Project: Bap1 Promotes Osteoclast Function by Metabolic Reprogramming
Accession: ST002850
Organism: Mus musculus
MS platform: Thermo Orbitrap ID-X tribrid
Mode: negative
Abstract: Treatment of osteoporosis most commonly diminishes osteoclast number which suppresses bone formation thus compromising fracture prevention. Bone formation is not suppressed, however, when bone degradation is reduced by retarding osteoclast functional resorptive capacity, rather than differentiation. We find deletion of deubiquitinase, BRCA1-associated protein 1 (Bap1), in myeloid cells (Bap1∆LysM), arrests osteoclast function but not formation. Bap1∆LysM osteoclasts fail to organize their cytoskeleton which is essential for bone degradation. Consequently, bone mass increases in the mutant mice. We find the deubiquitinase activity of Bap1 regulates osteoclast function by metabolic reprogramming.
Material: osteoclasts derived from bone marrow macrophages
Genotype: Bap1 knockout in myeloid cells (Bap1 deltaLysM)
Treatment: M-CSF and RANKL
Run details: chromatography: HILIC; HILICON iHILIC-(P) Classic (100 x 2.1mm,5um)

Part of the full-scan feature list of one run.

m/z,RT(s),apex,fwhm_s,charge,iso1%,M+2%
116.959,139,1.9e3,31,-,-,-
192.911,139,1.8e3,18,-,-,-
116.934,141,1.8e4,30,-,-,-
175.018,141,3.0e3,28,-,-,-
141.020,141,2.9e3,7,-,-,-
100.926,141,1.5e3,41,-,-,-
88.040,143,1.7e4,18,-,-,-
300.039,143,5.8e3,25,-,-,-
225.972,143,3.8e3,7,-,-,-
227.970,143,2.6e3,12,-,-,-
135.031,143,1.6e3,13,-,-,-
171.041,143,1.2e3,7,-,-,-
395.133,145,2.7e4,17,1,14,-
93.009,145,2.5e4,16,-,-,-
137.986,145,1.5e4,25,1,16,-
346.015,145,1.3e4,21,-,-,-
348.012,145,1.1e4,21,-,-,-
448.038,145,1.0e4,23,-,-,-
142.917,145,7.1e3,21,-,-,-
140.919,145,6.3e3,19,-,-,-
180.842,145,4.9e3,7,-,-,-
255.089,145,3.6e3,14,-,-,-
169.849,145,3.6e3,23,-,-,-
417.113,145,2.9e3,17,-,-,-
93.973,145,1.5e3,9,-,-,-
145.087,145,1.4e3,16,-,-,-
210.044,145,1.2e3,16,-,-,-
134.045,146,3.5e4,7,-,-,-
134.044,146,2.7e4,7,-,-,-
102.020,146,2.3e4,25,-,-,-
178.844,146,3.7e3,19,-,-,-
167.851,146,2.9e3,23,-,-,-
138.020,146,1.7e3,34,-,-,-
141.067,146,1.6e3,18,-,-,-
122.061,146,1.4e3,20,-,-,-
209.024,146,1.4e3,18,-,-,-
555.170,148,6.2e3,12,-,-,-
332.060,148,3.4e3,14,-,-,-
447.042,148,3.2e3,21,-,-,-
84.045,148,1.7e3,12,-,-,-
